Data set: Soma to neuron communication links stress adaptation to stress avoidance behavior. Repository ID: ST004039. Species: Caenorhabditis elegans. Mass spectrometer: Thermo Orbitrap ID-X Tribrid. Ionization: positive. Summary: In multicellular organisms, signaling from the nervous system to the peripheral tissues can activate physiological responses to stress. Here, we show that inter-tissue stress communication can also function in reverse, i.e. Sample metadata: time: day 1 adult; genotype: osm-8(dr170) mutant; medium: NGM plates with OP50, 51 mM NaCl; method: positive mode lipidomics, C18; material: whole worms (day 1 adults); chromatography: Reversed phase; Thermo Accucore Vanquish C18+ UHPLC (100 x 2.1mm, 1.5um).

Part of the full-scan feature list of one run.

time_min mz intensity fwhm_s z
14.62 368.2279 1.7e5 21 -
14.62 344.2431 1.6e5 23 -
14.62 923.6694 1.6e5 8 -
14.62 520.3017 1.6e5 8 -
14.62 846.6329 1.4e5 8 -
14.62 478.2645 1.2e5 26 -
14.62 780.6109 1.0e5 6 -
14.62 292.1755 9.9e4 312 -
14.62 831.6216 9.3e4 8 -
14.64 762.6007 8.9e5 9 1
14.64 433.2542 1.0e5 21 -
14.67 696.6497 8.7e5 9 1
14.67 772.6212 6.9e5 9 1
14.67 646.5402 1.6e5 6 -
14.67 746.6059 1.4e5 15 -
14.69 733.5848 1.5e5 8 -
14.69 299.1853 1.1e5 152 -
14.72 800.5771 3.6e5 11 1
14.74 811.6064 5.0e5 9 2
14.74 1211.9135 3.4e5 6 -
14.74 887.7215 3.3e5 11 1
14.74 832.6539 2.7e5 11 -
14.74 823.1001 2.1e5 8 -
14.74 917.7311 2.0e5 9 1
14.74 1212.4152 1.9e5 6 -
14.74 904.6010 1.9e5 9 1
14.74 782.5694 1.8e5 14 1
14.74 901.7352 1.8e5 9 1
14.74 838.5717 1.8e5 9 1
14.77 796.5820 3.0e5 12 1
14.77 1222.9049 1.2e5 8 -
14.79 513.5069 1.1e5 12 -
14.82 690.5430 3.6e5 9 1
14.82 742.5741 1.9e5 8 -
14.84 658.5981 4.8e5 8 1
14.84 497.4565 4.6e5 6 1
14.84 542.5144 3.7e5 8 1
14.84 514.4829 2.3e5 6 -
14.84 511.5084 1.9e5 6 -
14.84 272.1856 9.7e4 263 -
14.87 686.6293 3.3e5 8 -
14.87 512.5033 2.5e5 17 -
14.87 372.2380 1.7e5 300 -
14.87 770.6052 1.5e5 11 1
14.87 955.6955 1.3e5 6 -
14.87 738.5405 1.3e5 11 -
14.89 346.2224 5.4e5 237 -
14.89 404.2642 4.9e5 311 -
14.89 764.5568 3.7e5 8 -
14.89 360.2381 3.1e5 295 -
14.89 740.5591 2.6e5 20 1
14.89 766.5754 1.7e5 9 1
14.89 706.5382 1.7e5 9 -
14.89 271.1904 9.3e4 228 -
14.92 655.5507 3.9e5 8 -
14.92 756.6710 3.1e5 8 1
14.92 483.4771 3.0e5 8 -
14.92 698.5927 2.7e5 6 1
14.92 478.3009 2.4e5 306 -
14.92 388.2330 2.2e5 213 -
14.92 466.4617 2.1e5 8 -
14.92 344.2068 2.1e5 225 -
14.92 728.6395 1.8e5 8 -
14.92 366.2485 1.6e5 163 -
14.92 452.2490 1.6e5 250 -
14.92 251.1642 1.3e5 119 -
14.92 676.5274 1.3e5 6 -
14.92 314.1962 1.1e5 193 -
14.92 780.5500 9.5e4 12 -
14.95 835.6533 6.7e5 8 1
14.95 807.6220 6.5e5 8 1
14.95 812.5776 3.4e5 9 1
14.95 754.5362 2.7e5 12 1
14.95 877.7000 2.0e5 8 1
14.95 796.6209 2.0e5 8 1
14.95 787.6656 2.0e5 8 -
14.95 591.5708 1.4e5 8 -
14.97 422.3992 6.4e5 8 1
14.97 762.6005 5.0e5 8 1
14.97 537.5353 4.8e5 9 1
14.97 582.5932 3.9e5 9 1
14.97 789.6475 3.6e5 9 1
14.97 595.5885 1.5e5 9 -
14.97 624.6402 1.5e5 9 -
14.97 787.6319 1.2e5 8 -
14.97 552.3380 9.3e4 55 -
15.00 750.5400 2.1e5 9 -
15.00 300.1805 2.0e5 221 -
15.00 327.1413 1.0e5 26 -
15.02 634.5406 2.2e5 11 1
15.02 341.1570 1.3e5 29 -
15.02 311.1464 1.2e5 30 -
15.02 365.2365 9.7e4 172 -
15.05 302.1962 2.9e5 272 -
15.05 792.5513 2.0e5 6 -
15.05 614.5720 1.3e5 6 -
15.07 786.6006 6.2e5 9 1
15.07 406.2435 5.1e5 276 -
15.07 646.5406 4.0e5 11 1
15.07 781.6192 2.5e5 8 -
15.07 424.2541 1.4e5 29 -
15.07 346.1860 1.1e5 224 -
15.07 776.5565 1.0e5 6 -
15.07 674.5717 1.0e5 6 -
15.07 458.2747 1.0e5 218 -
15.10 708.5115 6.7e5 29 1
15.10 848.6136 2.4e5 8 1
15.10 836.6138 2.2e5 8 -
15.10 764.5754 2.1e5 20 -
15.10 724.5251 1.5e5 6 -
15.10 596.5249 1.3e5 8 -
15.10 383.1677 1.1e5 119 -
15.10 810.6360 1.1e5 6 -
15.10 377.2364 9.8e4 190 -
15.12 750.5584 5.2e5 27 -
15.12 334.2224 3.8e5 250 -
15.12 290.1962 2.4e5 110 -
15.12 422.2748 2.3e5 30 -
15.12 665.4600 1.1e5 12 -
15.15 792.6671 5.4e5 8 1
15.15 774.5407 2.9e5 8 1
15.15 838.6320 1.2e5 8 -
15.17 720.5539 7.3e5 8 1
15.17 764.5559 1.8e5 6 -
15.20 674.6294 3.3e5 6 -
15.20 525.5606 2.5e5 6 -
15.20 679.5848 2.3e5 6 -
15.20 821.6745 1.1e5 6 -
15.20 494.4932 1.0e5 6 -
15.23 744.5541 7.3e5 8 1
15.23 678.5435 1.7e5 6 -
15.23 793.6310 1.4e5 6 -
15.23 421.2545 1.2e5 251 -
15.23 477.2801 1.2e5 195 -
15.25 774.5644 1.4e5 8 -
15.25 794.6087 1.1e5 12 -
15.25 845.6738 1.0e5 8 -
15.25 830.6730 9.3e4 11 -
15.28 780.5510 4.1e5 11 1
15.28 684.2028 3.8e5 8 1
15.28 660.5564 3.6e5 8 1
15.28 872.6843 2.7e5 8 -
15.28 847.7006 2.3e5 6 -
15.28 1488.1360 1.6e5 6 1
15.28 376.1966 1.2e5 210 -
15.28 1462.1192 1.0e5 11 1
15.30 762.6006 8.4e5 9 1
15.30 1490.1131 3.7e5 6 1
15.30 789.6959 2.3e5 8 -
15.30 754.6188 1.7e5 9 -
15.33 810.5980 7.8e5 9 1
15.33 702.5430 3.0e5 9 -
15.33 754.5356 2.4e5 11 1
15.33 615.4871 9.8e4 58 -
15.35 850.6317 2.4e5 8 1
15.35 796.6209 9.7e4 6 -
15.40 646.5404 3.1e5 6 1
15.40 726.5407 2.5e5 5 -
15.40 253.1437 1.1e5 228 -
15.43 717.5904 3.5e5 8 1
15.43 274.1649 2.1e5 254 -
15.43 316.2482 1.0e5 174 -
15.45 750.5401 7.2e5 8 1
15.45 1456.1104 5.3e5 6 -
15.45 770.5691 3.3e5 11 1
15.45 536.3428 1.3e5 103 -
15.45 410.2384 1.1e5 222 -
15.48 622.5404 4.3e5 8 1
15.48 720.5536 3.3e5 8 1
15.48 320.2067 2.5e5 271 -
15.48 815.6629 1.9e5 8 -
15.48 480.2803 1.5e5 37 -
15.48 627.4957 1.2e5 11 -
15.50 849.7133 1.3e5 6 -
15.50 426.2697 1.2e5 35 -
15.50 367.1727 9.5e4 259 -
15.56 716.5589 3.6e5 8 1
15.56 730.6556 2.9e5 6 -
15.56 323.1465 1.1e5 62 -
15.56 786.6367 9.8e4 6 -
15.58 784.5850 5.3e5 9 1
15.58 840.6476 1.1e5 8 -
15.61 760.6213 4.3e5 8 1
15.61 766.5749 1.2e5 12 -
15.63 796.5849 5.4e5 8 1
15.63 386.2537 2.0e5 283 -
15.63 836.6135 1.9e5 17 1
15.66 768.5901 3.1e5 11 1
15.66 610.5405 2.6e5 8 -
15.66 757.5935 1.9e5 14 -
15.66 329.1569 1.3e5 225 -
15.66 787.6345 1.1e5 11 -
15.68 660.5561 3.9e5 9 1
15.68 798.6369 1.7e5 11 1
15.68 409.2631 9.6e4 100 -
15.71 677.5114 4.0e5 8 1
15.71 852.6474 1.7e5 8 1
15.73 969.7115 5.4e5 8 1
15.73 700.5875 4.3e5 8 1
15.73 391.2522 1.0e5 178 -
